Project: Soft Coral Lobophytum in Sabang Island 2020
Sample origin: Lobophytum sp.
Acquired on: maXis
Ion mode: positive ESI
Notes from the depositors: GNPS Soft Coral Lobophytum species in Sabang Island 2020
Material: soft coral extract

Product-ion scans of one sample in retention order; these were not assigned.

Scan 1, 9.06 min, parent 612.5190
strong (>30%): 612.5198
medium (5-30%): 297.1933 84.9950 610.5008 295.1782 177.1409 239.2225 298.1974
weak (<5%): 195.1532 144.0759

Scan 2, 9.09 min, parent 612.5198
strong (>30%): 612.5187
medium (5-30%): 297.1938 84.9946 610.5071 295.1805 177.1419 239.2218
weak (<5%): 298.1953 195.1559 144.0758

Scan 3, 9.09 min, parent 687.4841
strong (>30%): 687.4830
medium (5-30%): 169.9715
weak (<5%): 431.2370 685.4423 628.4647 685.5197 371.2118 684.6098 432.2280 627.4531

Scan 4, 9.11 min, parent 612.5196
strong (>30%): 612.5187
medium (5-30%): 297.1927 84.9949 195.1550 610.5054 177.1418 298.1974
weak (<5%): 144.0779 257.2326 239.2200

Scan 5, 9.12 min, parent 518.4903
strong (>30%): 500.4796 501.4841 280.2502 262.2408 518.4905
medium (5-30%): 515.3467 281.2534 256.2482 516.3557 133.0736

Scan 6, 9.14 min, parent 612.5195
strong (>30%): 612.5198
medium (5-30%): 297.1936 84.9952 195.1540 177.1433 257.2322 610.5058
weak (<5%): 239.2204 298.1972 144.0760

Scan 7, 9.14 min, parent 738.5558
strong (>30%): 260.2221 280.2502 184.0521 558.4863 243.1948 540.4750 376.3133 361.2648
medium (5-30%): 278.2349 522.4652

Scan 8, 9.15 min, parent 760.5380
strong (>30%): 760.5378 184.0517
weak (<5%): 757.5697 758.5755 507.1657 349.1870 346.2625 598.4800 147.9887 211.9022

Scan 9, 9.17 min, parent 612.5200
strong (>30%): 612.5193
medium (5-30%): 297.1934 84.9951 177.1418 195.1559
weak (<5%): 298.1973 257.2328 239.2219 144.0763 356.2708

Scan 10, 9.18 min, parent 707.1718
strong (>30%): 707.1711
medium (5-30%): 646.5376 647.5400 705.4639 607.3955 703.4854 357.0636 704.5676 309.2263 362.0229

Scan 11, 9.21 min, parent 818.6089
strong (>30%): 759.5351 818.6100 184.0522 816.6057 760.5365
medium (5-30%): 635.5402 146.9569 104.0778 798.5909 761.5417

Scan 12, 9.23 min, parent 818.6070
strong (>30%): 759.5331 818.6080 816.6034 184.0523 760.5369 750.5536 751.5571 635.5374 146.9557
medium (5-30%): 798.5925

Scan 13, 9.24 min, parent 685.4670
strong (>30%): 685.4667
medium (5-30%): 369.1950 429.2195 625.4461
weak (<5%): 370.1983 387.2064 430.2212 626.4473 329.2007 682.6004

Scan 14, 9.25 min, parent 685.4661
strong (>30%): 685.4666
medium (5-30%): 369.1951 429.2194 625.4442
weak (<5%): 370.1992 387.2068 430.2216 626.4495 329.1996 213.1086

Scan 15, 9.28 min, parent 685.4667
strong (>30%): 685.4664
medium (5-30%): 369.1958 429.2174 625.4448
weak (<5%): 370.2000 626.4502 387.2056 430.2234 329.2005 682.5953

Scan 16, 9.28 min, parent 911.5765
strong (>30%): 911.5756
medium (5-30%): 527.2979 415.1701 659.3594 104.0757 581.2365 471.2322
weak (<5%): 259.1540 660.3655 563.2239

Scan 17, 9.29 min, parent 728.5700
strong (>30%): 276.2541 313.2632
medium (5-30%): 321.3047 530.4926 184.0525 272.2428 337.2634 277.2583 548.5071 368.3098

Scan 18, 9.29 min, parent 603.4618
strong (>30%): 493.2740 329.1995 297.1708 197.0755 279.1608 213.1077 225.0561 311.1896 169.0779 185.0764

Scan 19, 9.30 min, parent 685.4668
strong (>30%): 685.4671
medium (5-30%): 369.1945 429.2196 625.4451
weak (<5%): 370.1987 387.2061 626.4465 430.2209 329.2016 213.1083

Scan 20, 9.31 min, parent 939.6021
strong (>30%): 939.6025
weak (<5%): 528.3019 416.1711 472.2372 937.5909 518.4900 415.1693 527.2954

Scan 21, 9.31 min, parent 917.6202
strong (>30%): 415.1684 527.2975 471.2333 581.2368 528.3027
medium (5-30%): 472.2368 563.2271 416.1707 637.3006 675.3547

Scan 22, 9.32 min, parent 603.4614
strong (>30%): 225.0579 545.3791 493.2735
medium (5-30%): 179.0500 207.0457 433.2498 494.2774 546.3826 226.0610 161.0374

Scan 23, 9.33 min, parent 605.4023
strong (>30%): 605.4022 225.0580
medium (5-30%): 545.3794 493.2737 207.0450 433.2499 546.3831 179.0487 161.0358
weak (<5%): 321.1185

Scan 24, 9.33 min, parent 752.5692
strong (>30%): 280.2502 257.2105 554.4912 274.2380 572.5039 275.2237
medium (5-30%): 555.4949 376.3132 179.1578 394.3235

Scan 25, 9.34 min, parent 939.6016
strong (>30%): 939.6028 774.5522
medium (5-30%): 775.5567 937.5892 681.5863 605.3932 518.4915 776.5599
weak (<5%): 519.4920 682.5944

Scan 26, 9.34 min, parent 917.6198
strong (>30%): 774.5515 775.5557 305.9686 527.2986 415.1688 471.2343
medium (5-30%): 104.0767 625.2199 776.5539 510.3879

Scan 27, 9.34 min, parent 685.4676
strong (>30%): 685.4654
medium (5-30%): 429.2183 369.1949 628.4489 308.1396 683.5975 626.4396 350.2985 682.5992 430.2232

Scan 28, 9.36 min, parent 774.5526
strong (>30%): 774.5526
medium (5-30%): 184.0518
weak (<5%): 612.4968 346.2618 185.0547 613.4978

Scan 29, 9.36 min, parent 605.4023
strong (>30%): 605.4019 225.0582
medium (5-30%): 545.3785 602.4380 433.2503 493.2747 207.0452 546.3810 603.4374 226.0614

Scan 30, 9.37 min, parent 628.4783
strong (>30%): 225.0574 625.5236
medium (5-30%): 369.1958 207.0471 625.4189 626.5311 341.1977 197.0627 355.0565 226.0624

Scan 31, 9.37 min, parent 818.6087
strong (>30%): 759.5324 818.6074 760.5375 184.0519 816.6024 146.9571 635.5386
medium (5-30%): 636.5428 761.5391 613.5561

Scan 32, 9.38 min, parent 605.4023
strong (>30%): 605.4020 225.0579 602.4378
medium (5-30%): 545.3777 603.4421 207.0469 433.2496 493.2740 546.3811 490.3094

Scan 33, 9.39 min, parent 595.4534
strong (>30%): 595.4540
weak (<5%): 313.1875 339.1814 592.6732 593.4209 341.1973 340.1863 264.1069 310.2965 593.6770

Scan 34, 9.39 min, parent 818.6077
strong (>30%): 759.5323 818.6080 760.5374 184.0520 635.5395 146.9576
medium (5-30%): 816.6017 613.5587 636.5413 761.5401

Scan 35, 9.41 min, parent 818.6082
strong (>30%): 759.5333 818.6075 184.0520 760.5375 635.5375 816.6005
medium (5-30%): 146.9563 497.3948 636.5386 613.5543

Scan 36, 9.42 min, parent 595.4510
strong (>30%): 595.4490
medium (5-30%): 339.1819 313.1849
weak (<5%): 340.1902 593.4210 341.1972 310.2988 593.3405 297.1732 264.1083

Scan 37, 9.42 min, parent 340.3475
strong (>30%): 340.3486
medium (5-30%): 107.0554 338.3253
weak (<5%): 88.0423 143.0614 105.0390 147.0928 102.0620

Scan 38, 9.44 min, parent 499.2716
strong (>30%): 497.3928 499.2719
medium (5-30%): 181.0271

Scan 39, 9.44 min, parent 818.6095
strong (>30%): 759.5334 818.6081 760.5356 184.0525
medium (5-30%): 816.6018 146.9563 635.5379 613.5541 761.5366 636.5392

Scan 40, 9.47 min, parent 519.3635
strong (>30%): 519.3624
medium (5-30%): 407.2329 517.3839 408.2368
weak (<5%): 295.1030 237.1294 280.2478 500.4803 501.4887 253.0234

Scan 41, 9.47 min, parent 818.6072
strong (>30%): 759.5326 818.6097 184.0524 760.5389 146.9566 635.5387
medium (5-30%): 816.5980 636.5465 761.5385 613.5541

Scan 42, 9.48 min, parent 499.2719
strong (>30%): 181.0281 497.3951 499.2716 109.0343
medium (5-30%): 153.0309 137.0328 497.2669 182.0308 107.9380 184.8658

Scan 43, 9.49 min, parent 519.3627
strong (>30%): 519.3622 517.3827
medium (5-30%): 407.2345 237.1292 408.2359
weak (<5%): 500.4777

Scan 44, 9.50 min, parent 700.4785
strong (>30%): 700.4778
medium (5-30%): 640.4541 320.1370 528.3310 588.3481 641.4614
weak (<5%): 274.1290 369.2000 589.3498 321.1417

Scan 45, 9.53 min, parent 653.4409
strong (>30%): 653.4379 397.1891 337.1673
medium (5-30%): 593.4178 398.1937 594.4191 338.1723 339.1790 514.4971 399.2022

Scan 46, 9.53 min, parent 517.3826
strong (>30%): 517.3821 407.2341
medium (5-30%): 237.1270 500.4800 184.8676 515.3583 515.4405 91.0211 280.2538 252.8576

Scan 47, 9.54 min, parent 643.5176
strong (>30%): 500.4794 518.4907 262.2375 280.2495 519.4949 501.4823
medium (5-30%): 263.2419 520.5020 502.4870 264.2538

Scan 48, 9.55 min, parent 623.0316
strong (>30%): 623.0319 540.0044 477.9857
medium (5-30%): 558.0139 393.9609 455.9835 475.9890 413.9692 415.9650 331.9431

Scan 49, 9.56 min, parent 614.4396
strong (>30%): 614.4387
medium (5-30%): 502.3116 503.3118 612.5210 390.1796
weak (<5%): 611.4315 612.4657 357.1952 297.1914 355.1769

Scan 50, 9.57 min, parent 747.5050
strong (>30%): 747.5035 184.0520
medium (5-30%): 497.3055 491.2584 185.0551
weak (<5%): 498.3079 744.5916

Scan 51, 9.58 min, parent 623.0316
strong (>30%): 623.0312 540.0032 477.9836
medium (5-30%): 558.0151 475.9881 393.9618 455.9811 415.9650 413.9686 541.0046

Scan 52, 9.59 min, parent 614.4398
strong (>30%): 614.4380
medium (5-30%): 612.5183 502.3090 611.4423 612.4302 390.1836
weak (<5%): 503.3170 195.1536 343.2203 359.2234

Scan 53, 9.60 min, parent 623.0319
strong (>30%): 540.0039 623.0316 477.9864 558.0139
medium (5-30%): 393.9638 455.9826 475.9907 413.9698 415.9669 331.9436

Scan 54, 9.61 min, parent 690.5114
strong (>30%): 690.5114 438.2943
medium (5-30%): 687.4792 626.5117 688.4835 374.2951 627.5177 439.3005 375.3028
weak (<5%): 355.1772

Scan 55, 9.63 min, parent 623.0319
strong (>30%): 623.0320 540.0043
medium (5-30%): 477.9857 558.0161 475.9876 393.9636 455.9820 413.9706 415.9670 331.9419

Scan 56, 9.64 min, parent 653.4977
strong (>30%): 653.4971
medium (5-30%): 532.5031 397.1906
weak (<5%): 514.4941 337.1670 338.1683 371.2311 276.2545 651.4749 334.2990

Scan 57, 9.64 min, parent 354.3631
strong (>30%): 354.3616
medium (5-30%): 102.0602
weak (<5%): 295.1045 311.3383 121.0711 310.3336 230.1223 145.0769

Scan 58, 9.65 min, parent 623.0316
strong (>30%): 623.0324 540.0031 477.9845
medium (5-30%): 558.0140 393.9636 455.9825 475.9902 415.9648 413.9701 541.0042

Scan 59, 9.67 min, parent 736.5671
strong (>30%): 361.2636 184.0524 376.2900 362.2680
medium (5-30%): 182.0367 613.5563 307.2858 121.0745 432.3180 119.0567

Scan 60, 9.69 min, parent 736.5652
strong (>30%): 361.2655 184.0518 376.2888 362.2672 182.0345
medium (5-30%): 613.5508 203.1591 307.2876 432.3251 107.0556
